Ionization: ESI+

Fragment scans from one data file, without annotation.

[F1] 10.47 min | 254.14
strong (>30%): 198.08 254.14
medium (5-30%): 83.06 91.03 108.06
weak (<5%): 116.03 125.08 156.06
